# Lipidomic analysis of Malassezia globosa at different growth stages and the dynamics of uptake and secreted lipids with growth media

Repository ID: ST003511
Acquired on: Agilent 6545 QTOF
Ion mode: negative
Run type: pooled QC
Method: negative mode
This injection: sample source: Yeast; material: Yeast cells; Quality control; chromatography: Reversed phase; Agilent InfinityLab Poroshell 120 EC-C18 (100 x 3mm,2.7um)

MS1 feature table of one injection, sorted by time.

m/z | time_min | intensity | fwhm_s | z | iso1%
177.001 | 26.72 | 1.3e3 | 9 | - | -
415.321 | 26.72 | 1.7e3 | 3 | - | -
241.057 | 26.73 | 1.1e3 | 6 | - | -
264.056 | 26.74 | 1.0e3 | 5 | - | -
762.602 | 26.75 | 1.2e3 | 12 | - | -
203.001 | 26.75 | 1.1e3 | 2 | - | -
416.310 | 26.75 | 1.2e3 | 2 | - | -
173.060 | 26.77 | 1.2e3 | 2 | - | -
461.332 | 26.79 | 2.0e3 | 3 | - | -
128.001 | 26.79 | 1.3e3 | 7 | - | -
128.999 | 26.81 | 2.0e3 | 9 | - | -
399.312 | 26.81 | 1.3e3 | 4 | 1 | 37
186.007 | 26.81 | 1.6e3 | 2 | - | -
458.318 | 26.82 | 2.8e3 | 5 | - | -
501.362 | 26.82 | 1.9e3 | 7 | - | -
461.329 | 26.83 | 1.7e3 | 4 | - | -
416.325 | 26.83 | 1.6e3 | 19 | - | -
413.309 | 26.83 | 1.5e3 | 5 | - | -
657.394 | 26.84 | 1.4e3 | 5 | 1 | 45
443.351 | 26.85 | 2.4e3 | 15 | - | -
487.364 | 26.85 | 1.8e3 | 9 | - | -
170.833 | 26.85 | 1.1e3 | 9 | - | -
136.862 | 26.87 | 1.2e3 | 6 | - | -
472.385 | 26.87 | 1.1e3 | 5 | - | -
452.923 | 26.88 | 1.1e3 | 14 | - | -
471.382 | 26.89 | 1.9e3 | 16 | - | -
501.307 | 26.89 | 1.7e3 | 13 | 1 | 39
293.179 | 26.89 | 3.2e3 | 37 | - | -
446.320 | 26.89 | 1.5e3 | 19 | - | -
415.311 | 26.90 | 2.4e3 | 13 | - | -
472.317 | 26.90 | 1.9e3 | 7 | - | -
134.894 | 26.90 | 2.2e3 | 8 | - | -
447.315 | 26.91 | 2.1e3 | 13 | - | -
337.207 | 26.91 | 1.5e3 | 17 | - | -
573.309 | 26.91 | 1.0e3 | 7 | - | -
474.315 | 26.91 | 1.7e3 | 16 | 1 | 42
381.233 | 26.91 | 1.2e3 | 3 | - | -
756.629 | 26.93 | 1.9e3 | 12 | - | -
415.323 | 26.94 | 1.7e3 | 3 | - | -
143.901 | 26.94 | 2.6e3 | 18 | - | -
559.334 | 26.94 | 1.3e3 | 3 | - | -
265.149 | 26.94 | 1.2e3 | 6 | - | -
340.205 | 26.94 | 1.1e3 | 9 | - | -
339.201 | 26.95 | 2.8e3 | 14 | - | -
825.630 | 26.95 | 2.0e3 | 10 | - | -
593.132 | 26.95 | 1.0e3 | 14 | - | -
311.170 | 26.96 | 2.7e3 | 20 | - | -
826.634 | 26.97 | 1.4e3 | 6 | - | -
769.622 | 26.97 | 1.3e3 | 13 | - | -
418.325 | 26.97 | 1.6e3 | 6 | - | -
335.013 | 26.98 | 1.2e3 | 8 | - | -
163.004 | 26.98 | 1.1e3 | 2 | - | -
443.320 | 26.99 | 1.1e3 | 9 | - | -
139.007 | 26.99 | 1.8e3 | 6 | - | -
415.321 | 27.00 | 1.7e3 | 4 | - | -
559.329 | 27.01 | 1.3e3 | 14 | - | -
824.632 | 27.01 | 1.1e3 | 10 | - | -
532.320 | 27.01 | 1.7e3 | 18 | - | -
218.928 | 27.04 | 2.0e3 | 15 | - | -
102.005 | 27.04 | 1.2e3 | 2 | - | -
531.318 | 27.06 | 2.9e3 | 19 | - | -
118.996 | 27.06 | 1.3e3 | 14 | - | -
533.316 | 27.06 | 1.1e3 | 16 | - | -
530.321 | 27.06 | 2.5e3 | 15 | - | -
186.956 | 27.06 | 1.1e3 | 14 | - | -
503.321 | 27.07 | 1.3e3 | 15 | - | -
177.002 | 27.07 | 1.2e3 | 3 | - | -
556.373 | 27.07 | 1.1e3 | 12 | - | -
190.020 | 27.07 | 1.1e3 | 6 | - | -
133.923 | 27.07 | 1.4e3 | 13 | - | -
104.021 | 27.07 | 1.1e3 | 7 | - | -
513.329 | 27.08 | 1.8e3 | 11 | - | -
415.317 | 27.09 | 1.4e3 | 1 | - | -
429.304 | 27.09 | 2.3e3 | 17 | - | -
463.320 | 27.10 | 1.4e3 | 11 | - | -
428.307 | 27.10 | 1.5e3 | 8 | - | -
176.020 | 27.10 | 1.1e3 | 2 | - | -
116.928 | 27.11 | 3.0e3 | 16 | - | -
415.323 | 27.11 | 1.5e3 | 3 | - | -
504.322 | 27.11 | 1.3e3 | 12 | - | -
174.007 | 27.13 | 2.1e3 | 6 | - | -
557.370 | 27.13 | 1.7e3 | 17 | - | -
490.319 | 27.14 | 1.8e3 | 22 | - | -
142.925 | 27.15 | 1.5e3 | 4 | - | -
491.321 | 27.15 | 1.5e3 | 9 | - | -
505.319 | 27.15 | 1.3e3 | 18 | - | -
158.976 | 27.17 | 1.3e3 | 4 | - | -
104.001 | 27.17 | 2.7e3 | 23 | - | -
529.325 | 27.17 | 1.2e3 | 11 | - | -
129.000 | 27.18 | 1.2e3 | 5 | - | -
517.322 | 27.18 | 2.0e3 | 21 | - | -
103.002 | 27.21 | 2.8e3 | 22 | - | -
475.308 | 27.21 | 1.5e3 | 14 | 1 | 33
558.332 | 27.21 | 1.1e3 | 19 | - | -
119.025 | 27.21 | 1.0e3 | 4 | - | -
532.320 | 27.22 | 1.2e3 | 8 | - | -
113.003 | 27.22 | 1.6e3 | 9 | - | -
191.016 | 27.22 | 1.4e3 | 5 | - | -
293.179 | 27.24 | 1.4e3 | 3 | - | -
114.936 | 27.25 | 1.7e3 | 9 | - | -
129.021 | 27.25 | 1.6e3 | 6 | - | -
968.005 | 27.26 | 3.0e3 | 33 | - | -
247.061 | 27.27 | 1.2e3 | 26 | - | -
146.012 | 27.28 | 1.2e3 | 22 | - | -
193.011 | 27.28 | 1.3e3 | 14 | - | -
559.327 | 27.29 | 1.2e3 | 3 | - | -
233.009 | 27.30 | 2.2e3 | 4 | - | -
192.015 | 27.30 | 1.3e3 | 29 | - | -
218.032 | 27.30 | 1.2e3 | 14 | - | -
149.004 | 27.31 | 3.1e3 | 24 | - | -
207.010 | 27.31 | 1.8e3 | 11 | - | -
187.003 | 27.33 | 2.3e3 | 10 | - | -
203.017 | 27.33 | 3.0e3 | 29 | - | -
249.021 | 27.33 | 1.4e3 | 28 | - | -
112.007 | 27.33 | 1.2e3 | 7 | - | -
246.026 | 27.34 | 1.1e3 | 6 | - | -
202.019 | 27.36 | 2.7e3 | 26 | - | -
223.028 | 27.36 | 1.3e3 | 5 | - | -
134.895 | 27.37 | 1.7e3 | 5 | - | -
248.024 | 27.37 | 1.5e3 | 4 | - | -
151.000 | 27.38 | 1.2e3 | 6 | - | -
186.007 | 27.39 | 1.9e3 | 7 | - | -
206.014 | 27.42 | 1.5e3 | 10 | - | -
219.030 | 27.43 | 1.5e3 | 17 | - | -
175.022 | 27.43 | 1.6e3 | 16 | - | -
223.025 | 27.43 | 1.1e3 | 10 | - | -
148.008 | 27.45 | 2.5e3 | 14 | - | -
201.022 | 27.46 | 1.6e3 | 11 | - | -
175.003 | 27.47 | 2.5e3 | 31 | - | -
232.013 | 27.47 | 1.3e3 | 27 | - | -
147.009 | 27.47 | 2.2e3 | 4 | - | -
156.014 | 27.48 | 1.0e3 | 4 | - | -
160.008 | 27.50 | 2.3e3 | 11 | - | -
174.024 | 27.50 | 1.1e3 | 11 | - | -
150.004 | 27.50 | 1.0e3 | 4 | - | -
176.020 | 27.51 | 1.8e3 | 29 | - | -
109.041 | 27.51 | 1.3e3 | 3 | - | -
237.020 | 27.51 | 1.1e3 | 5 | - | -
161.004 | 27.53 | 2.6e3 | 21 | - | -
116.929 | 27.53 | 1.1e3 | 3 | - | -
107.013 | 27.53 | 1.0e3 | 7 | - | -
157.015 | 27.56 | 2.5e3 | 23 | - | -
264.034 | 27.56 | 1.2e3 | 5 | - | -
116.025 | 27.58 | 1.0e3 | 6 | - | -
223.025 | 27.59 | 1.4e3 | 7 | - | -
247.025 | 27.60 | 1.3e3 | 23 | - | -
146.908 | 27.62 | 1.1e3 | 1 | - | -
221.025 | 27.63 | 1.9e3 | 19 | - | -
232.012 | 27.63 | 1.1e3 | 3 | - | -
223.029 | 27.69 | 1.3e3 | 5 | - | -
220.027 | 27.71 | 2.1e3 | 4 | - | -
107.025 | 27.74 | 1.3e3 | 3 | - | -
223.020 | 27.74 | 1.8e3 | 4 | - | -
177.017 | 27.79 | 3.2e3 | 2 | - | -
223.023 | 27.81 | 1.0e3 | 3 | - | -
223.027 | 27.86 | 1.1e3 | 4 | - | -
805.984 | 27.86 | 1.0e3 | 5 | - | -
223.020 | 27.88 | 1.3e3 | 4 | - | -
107.025 | 27.91 | 1.5e3 | 1 | - | -
109.041 | 28.00 | 1.5e3 | 9 | - | -
284.269 | 28.06 | 1.0e3 | 2 | - | -
119.025 | 28.09 | 1.1e3 | 3 | - | -
132.879 | 28.11 | 1.4e3 | 23 | - | -
223.798 | 28.12 | 2.2e3 | 26 | - | -
983.991 | 28.13 | 1.1e3 | 2 | - | -
221.800 | 28.17 | 1.7e3 | 16 | - | -
1053.869 | 28.22 | 1.5e3 | 44 | - | -
134.877 | 28.27 | 1.0e3 | 10 | - | -
225.795 | 28.32 | 1.8e3 | 3 | - | -
153.016 | 28.35 | 2.4e3 | 7 | - | -
111.004 | 28.37 | 1.6e3 | 4 | - | -
165.041 | 28.39 | 1.6e3 | 1 | - | -
107.025 | 28.40 | 1.4e3 | 1 | - | -
134.009 | 28.43 | 3.0e3 | 21 | - | -
224.020 | 28.44 | 1.1e3 | 2 | - | -
116.026 | 28.46 | 1.6e3 | 1 | - | -
155.011 | 28.47 | 2.1e3 | 15 | - | -
109.009 | 28.47 | 1.2e3 | 3 | - | -
174.828 | 28.48 | 1.6e3 | 2 | - | -
119.025 | 28.48 | 1.4e3 | 4 | - | -
157.871 | 28.49 | 1.3e3 | 3 | - | -
179.013 | 28.50 | 2.3e3 | 23 | - | -
132.022 | 28.50 | 1.0e3 | 3 | - | -
180.013 | 28.52 | 1.1e3 | 4 | - | -
110.008 | 28.52 | 1.2e3 | 4 | - | -
138.860 | 28.53 | 1.2e3 | 6 | - | -
111.004 | 28.54 | 1.4e3 | 2 | - | -
109.041 | 28.54 | 1.2e3 | 4 | - | -
107.025 | 28.56 | 1.5e3 | 2 | - | -
168.836 | 28.58 | 2.0e3 | 15 | - | -
222.023 | 28.58 | 1.7e3 | 15 | - | -
152.019 | 28.59 | 1.6e3 | 4 | - | -
182.988 | 28.63 | 1.8e3 | 5 | - | -
181.010 | 28.66 | 1.1e3 | 8 | - | -
156.010 | 28.68 | 1.1e3 | 1 | - | -
134.877 | 28.70 | 1.0e3 | 8 | - | -
223.021 | 28.71 | 1.5e3 | 41 | - | -
151.021 | 28.72 | 1.6e3 | 3 | - | -
248.023 | 28.74 | 1.0e3 | 2 | - | -
104.001 | 28.76 | 1.2e3 | 3 | - | -
155.875 | 28.78 | 1.5e3 | 2 | - | -
221.025 | 28.79 | 1.6e3 | 11 | - | -
157.872 | 28.80 | 1.4e3 | 2 | - | -
109.009 | 28.85 | 1.3e3 | 7 | - | -
149.005 | 28.99 | 1.1e3 | 2 | - | -
148.008 | 28.99 | 1.0e3 | 2 | - | -
161.005 | 29.01 | 1.3e3 | 2 | - | -
154.015 | 29.01 | 1.3e3 | 3 | - | -
140.025 | 29.02 | 1.1e3 | 4 | - | -
148.008 | 29.05 | 1.0e3 | 3 | - | -
114.936 | 29.05 | 1.3e3 | 4 | - | -
174.956 | 29.06 | 1.3e3 | 2 | - | -
178.016 | 29.07 | 1.9e3 | 25 | - | -
109.009 | 29.09 | 1.2e3 | 6 | - | -
339.328 | 29.10 | 1.1e3 | 1 | - | -
170.833 | 29.12 | 3.0e3 | 5 | - | -
181.010 | 29.16 | 1.0e3 | 7 | - | -
119.025 | 29.24 | 1.0e3 | 3 | - | -
204.017 | 29.24 | 1.2e3 | 4 | - | -
174.956 | 29.27 | 1.2e3 | 5 | - | -
138.860 | 29.29 | 1.2e3 | 4 | - | -
146.962 | 29.29 | 1.3e3 | 2 | - | -
134.877 | 29.29 | 1.1e3 | 9 | - | -
284.268 | 29.32 | 1.2e3 | 1 | - | -
132.879 | 29.32 | 1.2e3 | 22 | - | -
221.800 | 29.33 | 1.9e3 | 2 | - | -
177.017 | 29.34 | 2.0e3 | 7 | - | -
116.025 | 29.34 | 1.6e3 | 2 | - | -
176.020 | 29.34 | 1.4e3 | 11 | - | -
161.004 | 29.35 | 1.8e3 | 5 | - | -
114.936 | 29.35 | 1.1e3 | 4 | - | -
165.906 | 29.41 | 1.0e3 | 5 | - | -
109.009 | 29.42 | 1.2e3 | 3 | - | -
180.013 | 29.46 | 1.0e3 | 13 | - | -
203.016 | 29.47 | 1.1e3 | 3 | - | -
223.020 | 29.55 | 1.5e3 | 9 | - | -
134.877 | 29.62 | 1.2e3 | 15 | - | -
138.860 | 29.63 | 1.2e3 | 5 | - | -
157.872 | 29.67 | 1.1e3 | 6 | - | -
104.997 | 29.68 | 1.4e3 | 2 | - | -
152.019 | 29.74 | 1.2e3 | 5 | - | -
146.962 | 29.75 | 1.0e3 | 4 | - | -
130.017 | 29.77 | 1.5e3 | 18 | - | -
155.874 | 29.80 | 1.4e3 | 6 | - | -
163.908 | 29.80 | 1.0e3 | 4 | - | -
205.013 | 29.82 | 1.7e3 | 3 | - | -
180.013 | 29.82 | 1.1e3 | 4 | - | -
109.008 | 29.82 | 1.2e3 | 3 | - | -
325.186 | 29.88 | 1.8e3 | 28 | - | -
111.004 | 29.89 | 1.1e3 | 4 | - | -
220.027 | 29.90 | 1.4e3 | 5 | - | -
174.956 | 29.90 | 1.2e3 | 5 | - | -
155.011 | 29.90 | 1.1e3 | 3 | - | -
311.170 | 29.93 | 1.5e3 | 11 | - | -
161.004 | 29.97 | 1.2e3 | 7 | - | -
107.025 | 29.99 | 1.9e3 | 1 | - | -
232.764 | 29.99 | 1.2e3 | 4 | - | -
157.872 | 30.01 | 1.2e3 | 3 | - | -
146.962 | 30.04 | 1.1e3 | 7 | - | -
284.268 | 30.08 | 1.1e3 | 3 | - | -
181.010 | 30.11 | 1.2e3 | 3 | - | -
149.004 | 30.13 | 1.1e3 | 7 | - | -
104.997 | 30.19 | 1.7e3 | 2 | - | -
180.923 | 30.19 | 1.0e3 | 3 | - | -
222.024 | 30.21 | 1.4e3 | 5 | - | -
223.021 | 30.23 | 1.1e3 | 8 | - | -
163.908 | 30.26 | 1.1e3 | 3 | - | -
181.010 | 30.26 | 1.1e3 | 3 | - | -
134.009 | 30.30 | 2.1e3 | 3 | - | -
109.041 | 30.34 | 1.4e3 | 4 | - | -
161.004 | 30.42 | 1.5e3 | 3 | - | -
153.016 | 30.43 | 1.6e3 | 2 | - | -
174.828 | 30.44 | 1.0e3 | 7 | - | -
175.022 | 30.44 | 1.2e3 | 2 | - | -
180.924 | 30.47 | 1.3e3 | 5 | - | -
116.025 | 30.49 | 1.6e3 | 2 | - | -
248.024 | 30.53 | 1.0e3 | 2 | - | -
116.026 | 30.54 | 1.2e3 | 3 | - | -
109.009 | 30.54 | 1.0e3 | 5 | - | -
223.019 | 30.58 | 1.1e3 | 5 | - | -
203.016 | 30.59 | 1.3e3 | 3 | - | -
222.023 | 30.60 | 1.5e3 | 4 | - | -
221.024 | 30.60 | 1.4e3 | 3 | - | -
153.016 | 30.60 | 1.3e3 | 3 | - | -
177.017 | 30.63 | 1.8e3 | 5 | - | -
203.017 | 30.74 | 1.1e3 | 5 | - | -
104.997 | 30.84 | 1.5e3 | 4 | - | -
161.004 | 30.93 | 1.1e3 | 13 | - | -
